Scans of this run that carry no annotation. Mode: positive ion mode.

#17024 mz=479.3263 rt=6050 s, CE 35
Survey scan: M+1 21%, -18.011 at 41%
strong (>30%): 391.3311 461.4782
medium (5-30%): 149.1520 307.1230 335.3010 379.2868 392.2407 418.4888 419.2958 421.4004 423.7444 435.3263 443.3088 447.3876 450.3789 451.3195 460.5639
weak (<5%): 225.1727 257.1275 402.7196

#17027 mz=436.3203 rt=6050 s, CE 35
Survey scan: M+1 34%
strong (>30%): 391.2830

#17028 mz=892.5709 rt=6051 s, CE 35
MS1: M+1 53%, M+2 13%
strong (>30%): 873.9437
medium (5-30%): 262.2077 355.3959 356.4056 579.4627 581.5198 585.5874 604.5969 679.9317 701.5475 724.0925 732.5997 766.7009 789.5280 790.5988 791.7216 846.9265 848.7839 856.8500 859.5491 874.8586 875.6431

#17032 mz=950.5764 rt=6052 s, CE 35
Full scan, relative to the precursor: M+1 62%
strong (>30%): 904.8434 905.8980 907.7899 931.9891 932.8323 934.0224
medium (5-30%): 273.0166 358.3843 472.4825 476.4489 591.2691 671.3865 675.5214 757.3836 761.6347 764.0023 768.1816 780.4161 876.9133 886.4752 903.6223 914.3776

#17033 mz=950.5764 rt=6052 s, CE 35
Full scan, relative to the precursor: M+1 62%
strong (>30%): 431.0614 679.5889 820.6832 888.8013 891.9208 932.8096 933.7796 935.1508 936.0093
medium (5-30%): 449.3602 461.0530 467.3713 477.7251 534.3148 602.4643 628.6970 647.8034 670.1356 740.8946 805.7543 879.6329 923.6276

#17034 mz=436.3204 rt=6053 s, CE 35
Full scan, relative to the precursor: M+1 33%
strong (>30%): 391.2940

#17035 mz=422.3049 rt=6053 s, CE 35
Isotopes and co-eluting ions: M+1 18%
strong (>30%): 391.2759

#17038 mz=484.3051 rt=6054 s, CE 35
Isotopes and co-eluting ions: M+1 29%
strong (>30%): 466.3784
medium (5-30%): 452.2759 467.3216

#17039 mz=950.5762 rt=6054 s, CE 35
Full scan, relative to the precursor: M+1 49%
strong (>30%): 931.6641 932.7665 933.8071
medium (5-30%): 340.3719 452.4574 491.4523 497.3154 521.5468 579.5801 606.6533 621.7296 702.9304 719.4576 731.5036 755.8303 804.5544 818.8033 832.1289 835.8942 862.7841 889.6268 896.2390

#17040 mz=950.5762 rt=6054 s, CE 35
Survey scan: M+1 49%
strong (>30%): 431.2758 932.9554 933.7670 935.0475 935.9014
medium (5-30%): 462.5671 508.3238 523.4512 601.2129 608.4549 694.9938 696.1729 697.9511 724.3853 741.4551 751.7166 771.7973 773.4442 775.7290 820.9496 835.9050 915.8612

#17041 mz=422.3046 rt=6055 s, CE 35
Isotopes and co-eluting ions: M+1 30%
strong (>30%): 391.3088

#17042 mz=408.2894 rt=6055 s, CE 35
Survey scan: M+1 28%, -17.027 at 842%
strong (>30%): 390.4155 391.3830
medium (5-30%): 376.3463 377.3404 389.4006
weak (<5%): 380.3195

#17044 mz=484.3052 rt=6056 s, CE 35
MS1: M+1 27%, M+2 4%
strong (>30%): 465.6801 466.3820
medium (5-30%): 442.8316 467.4045

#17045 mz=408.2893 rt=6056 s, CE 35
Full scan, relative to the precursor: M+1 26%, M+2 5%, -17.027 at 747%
strong (>30%): 391.2335
weak (<5%): 389.3680

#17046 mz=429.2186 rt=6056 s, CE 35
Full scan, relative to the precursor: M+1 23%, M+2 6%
strong (>30%): 185.0578 186.0672 297.0509 316.1876 341.0474 359.0980 382.2569 410.7977
medium (5-30%): 197.1276 202.9798 203.9556 239.1944 276.1110 293.0479 298.1189 314.8665 324.3159 336.3479 355.1967 369.3662 393.0885 414.3633

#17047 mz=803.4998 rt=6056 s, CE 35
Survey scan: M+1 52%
strong (>30%): 571.5963 784.6708 785.7880
medium (5-30%): 291.2578 299.0554 361.0831 445.5117 503.4692 525.4153 551.5083 580.6169 603.5684 613.5319 625.6398 630.6038 653.9675 673.5097 726.9800 728.4961 745.7014 751.7807 757.7805

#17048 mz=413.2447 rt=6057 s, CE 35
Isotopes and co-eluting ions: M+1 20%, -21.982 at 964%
strong (>30%): 343.3881 371.2927 373.3860 383.3032 385.3901 411.3938
medium (5-30%): 181.0957 195.1415 253.2348 305.2275 319.2492 321.3410 344.2419 352.2921 376.1177 380.4081 381.3557 382.2801 384.3427 394.4026 395.4217 397.1818

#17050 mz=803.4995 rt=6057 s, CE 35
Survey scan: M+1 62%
strong (>30%): 412.8734 579.4041 591.5259 744.7077 745.8307 784.6653 785.6373
medium (5-30%): 363.4027 431.3518 459.5468 493.2639 593.5743 614.9228 619.1295 650.4857 662.6558 705.1678 742.7136 759.7625 760.7239 772.6878 775.6608

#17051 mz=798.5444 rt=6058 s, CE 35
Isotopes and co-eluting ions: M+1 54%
strong (>30%): 513.5413 632.3589 737.8104 755.6984 779.2713 779.9199 780.8553 781.9818
medium (5-30%): 283.1113 405.2242 411.5057 469.3270 623.5327 630.7108 656.9964 671.7554 677.9055 685.7256 698.4706 709.9428 751.6738 764.6087

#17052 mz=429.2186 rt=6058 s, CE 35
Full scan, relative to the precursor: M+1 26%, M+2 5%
strong (>30%): 185.2338 186.0587 297.8089 315.1174 316.1585 341.0798 410.3994 411.4359
medium (5-30%): 153.0227 171.7866 202.9810 204.0279 286.8299 296.3358 301.1824 344.1403 368.8649 382.1943 386.7324 392.8060 397.0183 401.3063

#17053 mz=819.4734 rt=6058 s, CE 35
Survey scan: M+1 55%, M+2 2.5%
strong (>30%): 800.9073 801.8622
medium (5-30%): 249.1093 309.3485 311.2311 331.3988 339.9186 427.9849 461.7166 505.4893 541.0123 552.7350 564.5825 627.2136 639.2440 717.8596 733.5057 739.1974 773.0747 775.4998 780.1117 787.8362

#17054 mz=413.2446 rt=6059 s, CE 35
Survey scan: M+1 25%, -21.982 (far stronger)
strong (>30%): 281.2204 343.2990 371.2357 373.4355 383.3570 385.2903
medium (5-30%): 239.1423 272.1959 305.2698 319.3444 320.1789 321.3130 344.3844 352.2393 372.7380 380.3031 381.3040 384.3368 394.3716 395.2891 403.8594 411.2856

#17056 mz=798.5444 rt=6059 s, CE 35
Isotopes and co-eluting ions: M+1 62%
strong (>30%): 465.5057 527.3239 625.9290 629.6362 737.7980 753.4256 779.9239 780.9730 781.8958
medium (5-30%): 345.3954 615.5062 624.5259 626.5565 671.9043 684.0093 700.4843 708.0291 739.7485 755.9514 756.7126 766.5516 783.6251

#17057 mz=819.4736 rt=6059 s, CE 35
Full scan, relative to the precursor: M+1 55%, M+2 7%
strong (>30%): 687.7553 689.3508 759.9017 775.7281 801.8231 803.6375
medium (5-30%): 447.4979 489.0443 556.7825 597.7300 605.9006 641.3670 661.2991 676.5914 681.6788 693.3382 700.3473 741.8811 748.6602 760.5919 785.6024 787.7289

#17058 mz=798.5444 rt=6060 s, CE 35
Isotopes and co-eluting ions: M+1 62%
strong (>30%): 393.2928 553.4265 586.4184 739.5598 743.4920 781.5801
medium (5-30%): 287.3101 394.3339 421.3979 502.5031 509.6623 535.7290 542.4830 588.9139 611.1109 671.7448 673.1653 710.6572 711.7053 741.6196 761.4140 782.4355

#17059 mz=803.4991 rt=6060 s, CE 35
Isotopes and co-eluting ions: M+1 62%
strong (>30%): 413.4163 548.5662 759.9524 785.9270 786.6410
medium (5-30%): 353.1638 457.1284 590.2102 631.1563 658.6548 699.8075 703.5883 704.2857 728.8202 729.5349 742.7804 744.4645 748.0229 758.6945 772.9030 787.2845 787.9037

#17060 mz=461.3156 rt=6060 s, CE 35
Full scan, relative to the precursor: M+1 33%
strong (>30%): 391.2838

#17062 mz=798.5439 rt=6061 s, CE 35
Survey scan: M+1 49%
strong (>30%): 481.3342 687.5035 739.2813 743.4214 781.0093 781.9838
medium (5-30%): 427.4286 513.2156 519.6586 541.2514 554.5991 555.4310 571.6484 583.5044 647.7621 660.6641 673.2673 683.6205 720.3293 757.9083 763.5756 766.5088

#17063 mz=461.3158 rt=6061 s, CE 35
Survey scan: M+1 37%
strong (>30%): 391.3120

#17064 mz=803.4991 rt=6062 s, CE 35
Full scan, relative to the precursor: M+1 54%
strong (>30%): 414.3176 534.6113 785.9109 787.0059
medium (5-30%): 265.0815 272.1960 439.0770 441.3563 494.3845 511.4012 517.4802 533.1274 591.4586 618.3690 687.6392 691.8184 702.2531 743.3607 744.2271 760.3749 777.0541 787.8301

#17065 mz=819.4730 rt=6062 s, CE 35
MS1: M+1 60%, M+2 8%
strong (>30%): 470.6708 509.8163 632.7272 761.1545 776.7321 784.5367 801.4924 802.7181
medium (5-30%): 257.2017 327.1546 539.3137 543.4115 546.4730 564.7568 569.7070 673.7752 675.9869 699.2248 706.5364 749.2911 758.9545 775.5707

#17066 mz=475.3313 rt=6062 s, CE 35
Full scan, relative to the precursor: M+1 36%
strong (>30%): 176.9530 325.1810 326.1745 445.2280 457.2823
medium (5-30%): 254.9990 284.2324 391.3282 401.3581 413.4228 415.3969 417.3794 419.3199 429.3410 431.5054 432.2626 434.4334 443.4097 447.2965 458.4276 459.4280 460.4233

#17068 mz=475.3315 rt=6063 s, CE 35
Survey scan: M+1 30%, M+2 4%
strong (>30%): 325.2488 326.2977 457.3809
medium (5-30%): 311.2456 312.9363 327.3278 336.2053 345.2361 363.0398 375.3819 387.4291 391.4781 415.4031 417.2124 429.4097 432.3770 434.5103 445.2679 447.4535 458.3302 459.5340 460.3410

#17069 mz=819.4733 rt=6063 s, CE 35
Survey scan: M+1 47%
strong (>30%): 397.1270 485.7737 490.2913 539.2759 581.2401 592.6535 598.4700 635.4651 689.8287 710.3597 759.7018 767.2219 774.8426 801.7686 802.7255 803.5356
medium (5-30%): 287.3213 660.5492 665.7786 672.4707 743.6765 791.8483

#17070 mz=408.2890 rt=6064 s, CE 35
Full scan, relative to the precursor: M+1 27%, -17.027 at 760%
strong (>30%): 391.3128
medium (5-30%): 183.0745 195.1961 197.1176 199.1174 215.1479 225.1549 239.1636 241.1024 243.1850 257.2433 333.3566 351.3464 373.2938 390.6754 392.3021
weak (<5%): 157.1473 277.2214

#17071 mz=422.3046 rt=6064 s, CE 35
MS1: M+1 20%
strong (>30%): 391.2812 392.3202

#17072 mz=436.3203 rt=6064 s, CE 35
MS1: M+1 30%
strong (>30%): 391.2956 392.3472

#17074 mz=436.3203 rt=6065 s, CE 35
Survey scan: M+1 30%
strong (>30%): 391.2981 392.3253

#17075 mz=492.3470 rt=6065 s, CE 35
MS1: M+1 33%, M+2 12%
strong (>30%): 391.3258 392.3256 433.5089 473.3748 474.4359
medium (5-30%): 346.9692 353.1527 361.2080 388.4432 393.3916 403.3878 404.2266 427.1991 431.4308 434.4514 444.1028 445.6971 446.3686 448.5357 464.3880 475.4887 483.4937

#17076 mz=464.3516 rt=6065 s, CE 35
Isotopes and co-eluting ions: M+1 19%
strong (>30%): 391.2830 445.3944
medium (5-30%): 392.1969 393.3433 394.4050 403.3493 405.2383 406.3997 417.4554 418.4524 427.2090 428.3462 435.7544 446.4358
weak (<5%): 195.0490 311.2703 337.2931 401.3691 419.3054 432.3767 433.3613 447.3437

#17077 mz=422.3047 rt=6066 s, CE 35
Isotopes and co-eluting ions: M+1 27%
strong (>30%): 391.3478
medium (5-30%): 392.3064

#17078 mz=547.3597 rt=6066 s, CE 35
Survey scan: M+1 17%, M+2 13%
strong (>30%): 221.0382 327.2687 528.4476 529.4466 530.3456
medium (5-30%): 207.1750 277.2476 281.2700 296.2730 357.2092 359.3008 399.4913 417.4016 421.3250 431.3980 461.0825 473.2415 487.5146 489.5402 501.4462 510.9687 519.0544

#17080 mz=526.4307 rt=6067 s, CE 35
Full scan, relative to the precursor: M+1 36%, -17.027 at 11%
strong (>30%): 327.3316 498.5233 508.5023 509.3002
medium (5-30%): 328.3995 370.1980 372.4054 398.3892 409.2357 412.1930 414.3918 427.1400 428.1619 439.8810 442.1114 454.5063 466.0551 467.7164 468.7461 470.5666 484.4177 507.5275

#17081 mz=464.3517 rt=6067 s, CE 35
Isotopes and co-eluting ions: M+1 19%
strong (>30%): 391.2850 445.3434 446.3581
medium (5-30%): 195.0497 209.1147 337.2757 363.3303 375.3543 377.3960 392.3007 393.4113 403.4419 405.4242 406.3185 408.3669 417.2172 427.3089 428.4864 432.3055 433.4307 436.4570 447.3947

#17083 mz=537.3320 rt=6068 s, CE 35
strong (>30%): 281.3274
medium (5-30%): 519.4376 520.6135

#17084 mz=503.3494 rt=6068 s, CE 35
strong (>30%): 318.2767 319.2385 349.3778 401.4372 459.3573 485.5206
medium (5-30%): 181.1194 193.0879 219.0487 233.2094 245.1260 247.2092 303.3103 317.1060 331.3712 335.2864 345.2129 373.4209 377.2950 405.2564 467.5117 475.4933

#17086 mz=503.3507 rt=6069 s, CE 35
strong (>30%): 318.1863 349.3997 401.2638 459.4361 475.5312 485.4769
medium (5-30%): 205.1995 207.0799 217.1672 219.2389 221.1682 233.1409 245.1796 305.1841 331.2109 357.4020 361.3671 375.3483 377.3429 387.4057 457.3604 484.3432

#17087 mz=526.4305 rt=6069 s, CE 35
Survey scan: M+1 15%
strong (>30%): 327.1727 498.5561 508.5987 509.3677
medium (5-30%): 343.4268 358.3472 370.3473 373.3224 384.3602 385.3580 400.4082 427.1965 441.3934 469.3679 470.5436 480.4568 484.4609 485.4072 499.5439 511.3087
weak (<5%): 342.2953 468.7092

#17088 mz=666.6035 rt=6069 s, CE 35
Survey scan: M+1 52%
strong (>30%): 648.5258
medium (5-30%): 287.1106 324.3191 411.3618 413.2923 458.6917 483.3317 491.3969 540.2313 542.5125 566.5346 579.4979 607.2076 609.5685 610.8746 623.3621 626.6513 630.7980 635.5420 649.4744
weak (<5%): 310.8292 532.5286

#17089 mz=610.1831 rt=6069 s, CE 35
strong (>30%): 355.0881 549.0724 591.5634 592.5582
medium (5-30%): 267.1059 321.3040 339.2823 371.1731 437.4938 495.5182 507.5312 509.5840 521.2736 535.5530 538.5335 549.8721 550.6509 551.5568 565.6562 567.4453 573.3934 581.5435

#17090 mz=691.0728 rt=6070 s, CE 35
strong (>30%): 672.5634 673.4912
medium (5-30%): 272.2471 360.1679 401.4100 439.3987 472.4046 496.1999 529.4991 544.2109 557.6442 589.3431 590.5518 603.4514 612.5943 619.4430 629.5912 632.5236 655.1443 658.8660 660.4645 682.0878

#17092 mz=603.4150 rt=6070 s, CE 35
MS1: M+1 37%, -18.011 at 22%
strong (>30%): 584.4855 585.5905
medium (5-30%): 365.0153 374.2596 409.4207 429.3995 432.0701 433.1480 473.3313 484.2969 497.8761 518.7025 541.5728 545.0012 545.6425 556.5735 557.6216 560.8176 567.0491 573.5738 575.6511 586.7006

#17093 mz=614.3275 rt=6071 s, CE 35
strong (>30%): 567.4780 595.4642 596.4616
medium (5-30%): 221.1027 356.1646 358.1375 359.2259 415.3444 417.7454 425.1702 483.2813 512.4981 536.6299 549.5635 553.6963 554.7081 555.5568 556.7837 569.6465 571.1262 581.3569 597.3178

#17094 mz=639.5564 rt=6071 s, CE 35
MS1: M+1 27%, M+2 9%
strong (>30%): 389.1848 611.6110 620.8403 621.6258
medium (5-30%): 311.2997 341.2888 369.2339 371.3550 386.4510 387.2096 407.2679 429.8045 579.3613 593.5125 602.7108 622.6460
weak (<5%): 383.3953 509.2015 589.4876

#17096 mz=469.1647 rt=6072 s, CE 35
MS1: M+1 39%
strong (>30%): 241.1049
medium (5-30%): 163.0956 437.3690
weak (<5%): 450.5329 451.4142

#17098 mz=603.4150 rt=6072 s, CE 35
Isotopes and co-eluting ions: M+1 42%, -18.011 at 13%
strong (>30%): 584.6196 585.5343
medium (5-30%): 272.8813 313.3831 316.2991 345.2278 346.3269 379.3292 423.4713 429.3143 449.3615 477.4116 515.4081 517.3553 542.8281 543.5861 544.6360 545.6415 556.3179 557.6847 575.1016 586.5737

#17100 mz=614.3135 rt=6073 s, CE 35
strong (>30%): 356.9482 415.3664 567.5442 595.5090 596.6265 597.5175
medium (5-30%): 295.3347 355.2461 356.2603 465.4138 481.3772 483.4532 497.5745 513.5723 529.5549 539.5439 549.5895 555.5954 568.7225 569.6723 571.6060 585.2681

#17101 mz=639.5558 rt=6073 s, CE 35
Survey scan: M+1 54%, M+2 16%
strong (>30%): 371.3710 389.2664 611.6934 620.8765 621.6738
medium (5-30%): 187.0382 249.2318 311.0369 341.3052 343.0516 369.2681 373.2219 387.2080 406.1034 407.0672 561.1085 579.3608 589.4069 593.4588 603.6722 610.8454
weak (<5%): 430.0421

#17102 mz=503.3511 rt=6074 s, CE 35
strong (>30%): 219.1823 349.2345 375.3500 377.2123 401.4508 459.4420 475.4832 485.4456 486.4347
medium (5-30%): 164.9897 181.0792 195.2069 207.1226 221.1024 233.1848 245.2061 247.1790 305.2126 350.3374 357.3723 373.2437 460.4556

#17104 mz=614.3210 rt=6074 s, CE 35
strong (>30%): 415.2623 567.4537 595.5645 596.4838 597.5219
medium (5-30%): 257.2911 353.1835 357.1874 445.4243 455.2108 497.5595 511.3918 526.6427 528.6100 553.4460 555.3783 569.5577 571.4817 579.6912 582.4894 585.3107 587.0822

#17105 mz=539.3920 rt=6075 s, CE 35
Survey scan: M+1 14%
strong (>30%): 281.3388 282.3048 520.6571 521.6738
medium (5-30%): 277.2083 291.0454 309.3836 311.2896 359.3134 365.0793 392.3427 397.2872 398.4657 409.1332 427.3848 439.4572 453.8876 477.3879 479.4599 481.4410 507.3663 510.6211

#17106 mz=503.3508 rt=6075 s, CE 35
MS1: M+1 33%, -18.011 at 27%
strong (>30%): 349.4058 401.3692 459.4021 485.4533 486.4499
medium (5-30%): 181.1248 219.1373 221.1334 235.2423 245.2119 247.1798 259.3042 295.2786 305.3743 350.4137 361.4019 377.2933 402.3136 441.4530 457.4831 460.4751 475.5342

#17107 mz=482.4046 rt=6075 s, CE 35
strong (>30%): 283.1534 437.4282 465.1796
medium (5-30%): 391.3666 464.3196

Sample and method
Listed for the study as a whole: Petroselinum crispum, blank sample
MS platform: LTQ-FT (Thermo Fisher Scientific)
Run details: organism: Petroselinum crispum; cultivar: Paramount; tissue: root; treatment: cultivation shelf grown
Dataset: LC-MS analysis of parsley
Repository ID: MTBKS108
